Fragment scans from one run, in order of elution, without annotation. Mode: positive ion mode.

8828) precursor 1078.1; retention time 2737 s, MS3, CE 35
mz Height
1021.3 29
1020.6 100
1011.9 8
985.8 3
985.0 20
919.9 4
908.6 2
875.0 3
845.7 2
755.5 3

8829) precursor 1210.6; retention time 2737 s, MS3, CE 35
mz Height
1193.0 48
1139.8 75
1099.6 27
858.9 100
515.8 21
504.6 29
488.3 32
463.7 39

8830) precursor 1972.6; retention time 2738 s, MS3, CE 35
mz Height
1964.1 10
1963.0 24
1960.1 28
1958.5 21
1947.0 10
1945.2 11
1943.0 100
1941.9 15
1941.1 28
1936.7 8
1934.3 12
1917.3 20
1909.8 10
1906.7 27
1905.0 16
1898.6 25
1889.3 14
1869.9 40

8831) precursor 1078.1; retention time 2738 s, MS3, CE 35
mz Height
1039.5 4
1029.6 2
1020.6 100
1011.7 4
1007.0 2
1001.5 2
985.1 18
981.1 3
919.6 3

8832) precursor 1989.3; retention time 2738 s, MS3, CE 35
mz Height
1984.1 8
1983.3 9
1980.1 100
1976.6 33
1974.2 20
1971.9 10
1969.8 4
1968.8 11
1963.9 8
1962.0 6
1954.2 7
1951.5 6
1945.9 4
1913.9 5
1901.7 6
1897.8 4
1863.8 4
1853.5 4

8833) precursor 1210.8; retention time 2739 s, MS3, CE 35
mz Height
1193.6 11
1192.7 100
1188.8 17
1183.9 35
1170.6 10
1157.3 17
1153.8 31
1151.2 16
1148.2 18
1139.7 13
1122.7 10
1109.3 17
1100.7 14
1040.3 39
866.8 11
745.6 11
718.4 15
587.2 11

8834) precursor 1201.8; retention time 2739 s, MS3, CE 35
mz Height
1087.6 100
980.8 11
926.7 86

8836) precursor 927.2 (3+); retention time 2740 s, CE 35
mz Height
1999.8 6
1994.7 3
1989.8 7
1951.9 9
1177.4 6
1128.2 9
1127.5 10
1078.3 100
1020.9 4
850.7 22
719.3 3
625.4 7
607.4 8
508.3 6
409.3 2

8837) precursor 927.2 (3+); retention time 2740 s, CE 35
mz Height
1999.9 7
1987.1 3
1985.9 3
1963.7 5
1930.4 5
1275.4 2
1177.8 6
1177.1 6
1128.8 8
1127.9 34
1078.8 100
1078.1 75
1070.1 2
1020.9 3
850.9 46
625.3 10
607.3 12
508.3 6

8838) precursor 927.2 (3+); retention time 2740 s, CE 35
mz Height
1998.2 5
1995.4 6
1993.8 13
1983.6 10
1981.8 5
1967.2 3
1965.8 6
1960.5 4
1950.3 4
1905.5 7
1177.1 9
1127.7 21
1078.1 100
1020.7 5
850.5 18
625.3 5
607.3 8
508.3 5

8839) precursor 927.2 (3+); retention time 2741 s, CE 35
mz Height
1999.5 3
1986.7 4
1967.0 3
1947.0 3
1932.7 3
1178.4 2
1177.6 7
1128.8 11
1127.9 26
1079.2 36
1078.4 100
851.0 31
719.6 2
625.4 7
608.4 2
607.3 11
526.3 4
508.2 5

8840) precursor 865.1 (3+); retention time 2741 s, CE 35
mz Height
1999.2 4
1992.4 3
1982.5 4
1935.8 7
1878.2 3
1084.8 5
1084.2 6
1077.4 2
1034.8 28
985.3 100
808.2 7
789.6 2
788.7 33
716.0 6
625.4 5
607.4 10
526.3 2
508.3 6

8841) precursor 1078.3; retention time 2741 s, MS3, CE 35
mz Height
1020.8 100
1011.9 4
985.7 6
985.1 13
919.7 2
884.1 2
875.3 2

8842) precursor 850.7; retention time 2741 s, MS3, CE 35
mz Height
785.2 94
780.7 37
719.4 22
663.5 10
652.1 18
603.2 16
567.4 16
438.0 11
396.4 26
395.3 100
367.2 35
324.2 61
297.2 4
296.1 84
251.1 11

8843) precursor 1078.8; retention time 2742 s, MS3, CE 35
mz Height
1021.7 8
1020.8 100
1011.8 4
986.3 2
985.3 17
919.7 5
884.2 2

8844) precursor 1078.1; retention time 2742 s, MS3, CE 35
mz Height
1020.7 100
1012.0 4
985.7 5
985.0 14
919.7 5
583.5 3

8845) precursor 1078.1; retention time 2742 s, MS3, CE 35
mz Height
1020.6 100
1006.6 2
985.8 3
985.1 12
947.2 3
919.8 4
910.6 2
774.5 2
646.5 3
583.4 2

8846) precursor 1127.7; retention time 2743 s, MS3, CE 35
mz Height
1070.1 100
1061.6 2
1034.7 19
1020.7 4
972.1 10
969.4 4
845.6 3
682.5 6
569.5 4
534.9 4

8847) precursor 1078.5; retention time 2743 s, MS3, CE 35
mz Height
1021.9 3
1021.0 100
1020.3 5
1011.9 3
985.3 16
920.0 3
875.2 5
755.3 3

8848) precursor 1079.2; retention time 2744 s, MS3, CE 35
mz Height
1021.8 53
1021.1 100
1012.7 4
1012.0 3
985.7 20
985.1 2
924.4 2
920.7 2
920.0 6
875.5 4

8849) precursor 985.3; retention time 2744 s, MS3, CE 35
mz Height
976.3 5
967.1 7
936.6 5
920.2 7
910.7 100
908.6 8
901.9 12
875.3 23
866.7 13
866.0 24
857.5 7
810.8 31
809.8 7
749.1 6
746.5 7
728.5 10
583.5 11
577.2 6

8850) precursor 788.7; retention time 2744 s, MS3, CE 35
mz Height
657.7 100
491.9 6
395.5 27
392.3 5
296.0 7

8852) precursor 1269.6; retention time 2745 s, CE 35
mz Height
1252.1 29
1220.4 36
1211.2 45
1157.6 33
1148.8 20
1093.4 100
1034.3 35
1011.6 47
1010.6 17
1008.6 19
924.0 16
920.3 34
914.5 39
904.2 24
652.6 17
546.5 18
538.4 20
525.6 36

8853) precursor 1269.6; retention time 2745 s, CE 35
mz Height
1258.9 3
1257.2 18
1240.7 4
1214.5 100
1137.8 20
1120.9 21
1023.5 23
999.2 23
982.2 11
979.2 3
977.4 21
963.8 2
921.7 7
913.7 22
656.8 23
642.0 7
604.8 7
431.0 5

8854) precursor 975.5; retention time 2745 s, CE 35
mz Height
961.2 32
960.2 29
950.3 45
942.8 69
910.7 28
908.7 41
904.4 55
848.1 50
842.5 42
839.6 58
836.6 45
647.5 69
633.1 46
615.4 100
571.3 29
539.2 59
457.3 54
440.6 50

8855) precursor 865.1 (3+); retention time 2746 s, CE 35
mz Height
1989.8 30
1987.7 10
1986.1 62
1984.6 13
1983.8 13
1982.4 12
1969.0 42
1962.6 28
1958.8 18
1956.7 12
1951.1 26
1948.3 15
1946.3 14
1932.2 24
1084.5 11
1034.9 30
985.4 100
788.7 25

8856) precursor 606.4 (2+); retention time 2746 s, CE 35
mz Height
589.3 100
545.5 2

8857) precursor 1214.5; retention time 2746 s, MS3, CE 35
mz Height
580.2 65
530.3 100

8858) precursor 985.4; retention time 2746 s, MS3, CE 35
mz Height
967.6 9
948.7 9
912.5 14
910.8 100
908.7 20
902.0 29
875.3 18
866.4 54
810.9 36
809.9 17
792.6 9
738.0 18
728.7 13
583.4 10
577.3 9
478.4 25
453.0 9
342.4 9

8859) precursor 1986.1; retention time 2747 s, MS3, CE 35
mz Height
1982.9 60
1980.3 100
1975.0 30
1972.9 10
1972.1 19
1969.8 48
1965.2 31
1962.9 19
1960.8 13
1953.0 11
1942.2 8
1941.2 76
1936.6 19
1935.2 12
1918.4 10
1908.3 28
1893.9 7
1823.4 20

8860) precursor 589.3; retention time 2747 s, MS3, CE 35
mz Height
567.4 100
558.5 15
545.3 57
536.3 22
523.3 24
492.4 44
470.2 22
461.2 18
459.2 20
415.3 15
371.1 28
360.2 15
327.2 23
294.1 15
283.2 29
272.3 19
265.1 14
239.0 22

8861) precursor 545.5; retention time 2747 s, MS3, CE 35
mz Height
514.3 63
479.0 26
431.9 100
360.1 56
283.0 42
265.1 41
239.3 15

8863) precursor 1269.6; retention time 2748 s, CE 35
mz Height
1254.8 47
1251.7 39
1228.6 17
1212.1 46
1206.8 38
1162.5 100
1143.8 30
1100.7 22
1081.6 39
1065.0 34
1011.1 31
974.9 21
971.3 18
962.6 44
904.8 25
875.6 25
693.6 22
593.2 20

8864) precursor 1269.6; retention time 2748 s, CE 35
mz Height
1254.6 86
1228.8 18
1213.6 27
1206.6 64
1201.4 49
1197.4 39
1169.2 32
1165.3 29
1146.9 61
1093.1 19
1046.3 27
1033.8 100
833.6 21
720.4 21
670.4 19
615.5 24
457.2 30
439.4 22

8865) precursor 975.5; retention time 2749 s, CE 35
mz Height
932.0 54
905.8 100
899.7 88
849.6 56
844.5 31
843.5 32
838.1 46
828.3 52
819.0 49
809.1 44
725.1 66
711.8 51
647.5 48
630.3 37
615.5 32
589.4 31
439.3 48
327.1 41

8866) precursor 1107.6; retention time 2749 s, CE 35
mz Height
1089.4 55
1080.0 48
1072.0 52
1063.0 28
1018.4 100
1007.5 28
1003.9 76
969.4 53
931.6 27
917.3 32
916.4 43
908.5 82
887.0 56
834.6 38
830.3 58
798.7 33
784.5 29
759.3 43

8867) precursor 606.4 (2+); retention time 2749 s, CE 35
mz Height
589.3 100
567.4 2
544.7 2
500.8 2

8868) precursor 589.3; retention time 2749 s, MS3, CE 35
mz Height
567.3 90
558.4 47
545.3 85
536.4 65
523.5 49
513.9 43
507.4 37
503.2 47
459.2 39
382.3 100
364.2 41
360.2 49
338.2 78
331.1 44
294.2 50
283.2 42
272.2 61
228.2 44

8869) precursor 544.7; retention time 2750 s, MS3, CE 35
mz Height
523.0 100
470.3 15
459.2 17
434.6 10
397.1 19
373.4 22
371.5 23
338.3 87
294.2 20
284.9 13
245.0 56

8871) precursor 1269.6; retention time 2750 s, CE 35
mz Height
1232.6 29
1218.3 55
1213.8 100
1211.2 35
1204.2 35
1201.1 62
1152.9 38
1044.6 26
1010.8 18
1009.4 62
995.5 39
962.7 38
939.6 31
840.3 32
820.9 40
795.0 29
768.5 34
562.4 34

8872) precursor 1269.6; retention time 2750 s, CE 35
mz Height
1252.2 100
1248.6 58
1246.2 34
1241.1 54
1237.4 44
1235.5 29
1226.2 48
1221.4 35
1210.7 26
1199.7 28
1192.0 68
1179.1 48
1153.0 29
1129.4 42
1113.6 22
1077.6 22
1021.7 56
527.4 22

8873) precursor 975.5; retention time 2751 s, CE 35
mz Height
960.3 56
959.3 59
950.6 100
945.5 42
931.6 51
929.8 72
917.3 29
912.8 58
908.6 59
839.1 34
675.6 40
663.4 30
647.4 30
629.1 35
620.7 59
619.2 30
553.5 78
457.5 39

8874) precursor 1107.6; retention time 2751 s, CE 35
mz Height
1087.2 26
1074.3 31
1073.2 16
1072.2 25
1069.2 100
1067.2 27
1063.6 29
1062.4 16
1034.4 17
1033.2 30
1015.6 23
1008.1 18
940.6 22
929.2 20
928.4 29
785.4 20
679.8 25
530.6 28

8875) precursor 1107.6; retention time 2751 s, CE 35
mz Height
1092.7 100
1091.7 18
1090.6 24
1072.9 18
1062.5 51
1042.1 64
1025.6 23
1018.4 19
969.0 38
958.0 18
947.5 32
919.8 51
898.3 25
854.4 23
760.8 15
751.4 17
729.4 15
576.3 19

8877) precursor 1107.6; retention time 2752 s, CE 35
mz Height
1089.5 32
1086.1 46
1074.8 55
1070.9 53
1068.7 78
1049.0 44
1039.5 34
1034.0 44
1029.8 33
1025.6 95
1000.7 48
977.3 100
971.5 29
964.4 48
947.1 72
928.4 83
886.2 41
865.6 85

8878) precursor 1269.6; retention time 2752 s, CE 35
mz Height
1242.4 23
1231.9 19
1225.2 18
1216.5 16
1210.0 18
1207.7 60
1205.6 27
1203.1 20
1168.8 100
1163.5 18
1155.9 45
1146.0 36
1116.3 41
1092.7 24
1081.0 20
1073.3 24
928.1 18
805.6 16

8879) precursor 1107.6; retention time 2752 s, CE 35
mz Height
1090.1 49
1086.4 40
1084.9 53
1041.9 85
1014.8 22
1006.1 18
990.5 23
978.8 20
948.5 96
947.8 71
932.5 23
849.0 60
811.0 74
800.9 29
715.1 100
709.1 39
635.5 38
453.8 18

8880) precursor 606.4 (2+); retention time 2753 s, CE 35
mz Height
589.3 100
553.8 2
545.3 2

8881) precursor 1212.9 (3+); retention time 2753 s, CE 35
mz Height
1999.3 41
1993.4 32
1987.4 20
1978.2 95
1975.3 21
1965.2 36
1960.5 44
1957.7 27
1954.3 26
1952.0 25
1951.1 24
1950.1 65
1943.1 17
1920.4 91
1917.8 71
1912.7 23
1899.0 23
1877.4 100

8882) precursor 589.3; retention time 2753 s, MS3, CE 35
mz Height
567.3 62
545.4 58
514.2 100
492.4 98
470.3 59
463.4 34
459.4 72
448.4 58
415.3 79
404.4 43
375.3 78
371.1 69
360.2 47
327.2 76
294.3 40
287.3 39
283.1 73
272.2 38

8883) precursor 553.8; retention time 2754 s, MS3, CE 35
mz Height
545.0 33
456.7 77
396.6 27
327.4 20
256.2 27
239.5 71
202.8 100

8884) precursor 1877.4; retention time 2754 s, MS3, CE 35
mz Height
1872.7 32
1865.1 48
1861.7 16
1860.8 36
1858.4 74
1850.4 15
1848.6 32
1825.5 33
1811.7 23
1806.9 45
1803.8 23
1780.7 36
1750.4 15
1732.9 100
1675.5 17
1580.2 14
1489.7 16
1371.5 27

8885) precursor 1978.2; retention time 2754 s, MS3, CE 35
mz Height
1974.7 61
1973.3 35
1972.2 40
1967.9 16
1964.7 100
1955.2 33
1954.5 39
1949.4 93
1945.4 20
1919.2 55
1916.3 19
1915.2 16
1909.2 31
1907.6 15
1884.9 15
1881.6 41
1870.2 22
1857.8 15

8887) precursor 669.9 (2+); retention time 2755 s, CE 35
mz Height
1207.4 3
1094.5 5
980.5 5
943.4 6
851.5 7
824.2 2
814.5 16
737.4 100
715.4 53
652.3 4
624.5 48
604.3 29
602.3 56
595.8 3
525.4 6
471.0 3

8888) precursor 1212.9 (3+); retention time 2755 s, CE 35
mz Height
1998.6 10
1987.9 19
1987.0 7
1980.9 31
1977.8 16
1976.0 7
1974.1 20
1971.6 23
1962.6 23
1961.1 7
1953.1 11
1942.6 36
1938.5 40
1935.6 29
1935.0 16
1919.9 100
1846.1 11
1801.4 11

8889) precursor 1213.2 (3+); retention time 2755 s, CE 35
mz Height
1999.1 4
1994.8 28
1992.1 100
1988.8 29
1986.6 7
1981.6 15
1977.6 56
1975.7 18
1971.1 6
1961.4 4
1955.4 4
1941.9 7
1916.2 7
1900.2 9
1869.8 10
1864.8 6
1582.8 12
1509.3 7

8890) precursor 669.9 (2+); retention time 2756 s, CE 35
mz Height
1207.6 4
980.5 7
943.3 10
851.5 9
814.5 15
738.5 26
737.4 100
716.3 13
715.4 70
625.6 8
624.4 55
604.4 39
603.3 4
602.3 76
595.9 10
525.4 11
488.2 8
471.3 4

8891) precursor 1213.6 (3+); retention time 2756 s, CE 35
mz Height
1994.5 96
1993.6 100
1991.0 37
1988.4 21
1987.1 40
1972.6 40
1964.9 28
1964.2 59
1959.2 37
1951.2 34
1947.4 17
1945.9 22
1940.1 22
1934.2 33
1928.4 25
1583.1 51
1509.9 37
1188.0 39

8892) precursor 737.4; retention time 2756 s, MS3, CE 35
mz Height
720.5 57
719.4 100
709.5 55
702.6 22
624.6 42
623.1 17
620.5 28
606.4 18
603.3 13
596.6 10
567.5 10
512.3 20
507.4 10
494.4 43
471.6 11
449.2 11
380.8 12
355.3 23

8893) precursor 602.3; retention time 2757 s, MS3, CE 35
mz Height
585.4 20
584.6 15
568.2 4
567.0 2
471.2 100
454.2 5
442.8 4
358.1 7
341.0 2
244.2 8
200.1 3

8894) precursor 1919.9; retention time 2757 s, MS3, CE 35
mz Height
1920.2 67
1901.9 18
1900.4 97
1896.0 35
1888.5 44
1875.7 9
1872.3 39
1867.8 15
1862.0 100
1858.3 15
1853.0 24
1847.5 20
1835.2 14
1819.3 9
1805.3 36
1780.4 9
1779.0 18
1778.0 33

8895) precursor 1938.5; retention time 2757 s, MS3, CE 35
mz Height
1936.8 7
1936.0 6
1928.8 8
1927.8 10
1920.4 10
1912.7 11
1909.8 5
1900.9 5
1892.3 15
1891.2 11
1884.5 10
1874.8 6
1867.7 100
1851.7 8
1841.3 5
1823.1 5
1820.0 7
1752.4 5

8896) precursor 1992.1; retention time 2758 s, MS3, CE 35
mz Height
1990.1 18
1986.3 96
1976.1 73
1971.2 18
1963.4 67
1961.7 24
1960.2 17
1944.3 31
1936.2 100
1933.7 20
1925.7 30
1921.2 51
1910.4 42
1881.7 37
1873.6 23
1863.5 59
1859.6 46
1844.5 26

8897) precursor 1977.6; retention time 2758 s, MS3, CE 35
mz Height
1975.9 15
1973.6 12
1966.8 100
1956.9 18
1955.5 13
1949.4 49
1947.5 39
1942.4 50
1926.4 24
1922.3 19
1920.6 13
1918.6 11
1906.1 46
1904.4 10
1897.0 9
1888.0 11
1884.9 23
1819.9 10

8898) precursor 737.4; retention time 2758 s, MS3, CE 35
mz Height
720.4 52
719.4 100
709.5 69
692.6 15
638.5 10
624.6 13
624.0 7
622.7 9
620.4 41
592.4 9
575.3 11
512.3 12
494.3 19
468.4 8
466.6 15
381.3 7
355.2 20
226.2 7

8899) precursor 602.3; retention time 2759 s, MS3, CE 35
mz Height
585.3 8
584.3 10
567.3 7
471.3 100
454.1 6
443.4 3
359.3 2
358.3 11
341.5 3
329.9 3
227.1 2

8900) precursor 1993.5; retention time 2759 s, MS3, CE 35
mz Height
1993.4 7
1992.0 8
1990.0 100
1988.7 12
1985.0 10
1983.9 8
1971.6 7
1970.7 19
1969.7 78
1963.3 23
1959.7 10
1957.5 9
1937.3 8
1928.7 11
1922.2 25
1893.0 8
1863.6 6
1852.4 10

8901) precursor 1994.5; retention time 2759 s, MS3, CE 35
mz Height
1992.4 30
1988.8 100
1982.1 26
1979.1 7
1978.3 6
1973.6 5
1967.5 24
1959.8 15
1956.8 21
1954.9 8
1954.2 4
1948.8 6
1937.1 6
1928.2 6
1918.3 5
1902.5 8
1891.2 5
1834.0 5

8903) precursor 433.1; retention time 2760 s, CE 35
mz Height
271.1 100

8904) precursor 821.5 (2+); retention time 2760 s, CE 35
mz Height
1427.8 7
1320.7 18
1303.5 9
1207.6 6
1117.8 6
1018.7 11
905.6 11
739.0 100
737.2 18
736.5 74
730.5 29
727.9 6
725.1 15
721.6 6
662.6 7
653.9 10
435.3 6
322.3 9

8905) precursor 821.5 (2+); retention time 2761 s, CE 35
mz Height
1321.7 6
1320.7 10
1303.6 5
1207.5 5
906.5 5
905.5 8
804.2 5
739.1 100
737.8 6
736.7 69
731.0 6
730.4 19
725.3 10
721.7 4
682.4 5
654.1 9
435.3 3
322.3 4

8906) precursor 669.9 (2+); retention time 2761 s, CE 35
mz Height
1207.7 10
1094.6 7
980.5 9
943.5 12
851.5 8
840.6 5
814.4 15
737.4 100
715.4 62
652.6 5
651.6 5
648.6 9
624.4 59
607.3 5
604.3 26
602.3 44
582.5 4
471.1 5

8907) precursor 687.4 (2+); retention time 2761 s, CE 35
mz Height
1141.9 15
1140.8 44
1122.6 10
1027.6 20
818.5 13
817.4 90
799.4 37
767.5 9
670.2 20
669.4 34
635.7 11
635.0 100
607.5 13
571.5 10
570.8 26
558.5 9
557.4 59
452.4 8

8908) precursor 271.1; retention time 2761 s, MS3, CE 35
mz Height
271.1 14
253.1 40
243.1 100
229.1 4
227.1 3
225.1 12
215.1 73
203.2 2
200.9 2
187.0 9
165.0 5
159.1 10
153.0 93
148.9 21
145.1 11

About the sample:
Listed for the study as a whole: food metagenome, blank sample
Acquired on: LTQ-FT (Thermo Fisher Scientific)
Sample: food: Pork hum; organism: food metagenome
Project: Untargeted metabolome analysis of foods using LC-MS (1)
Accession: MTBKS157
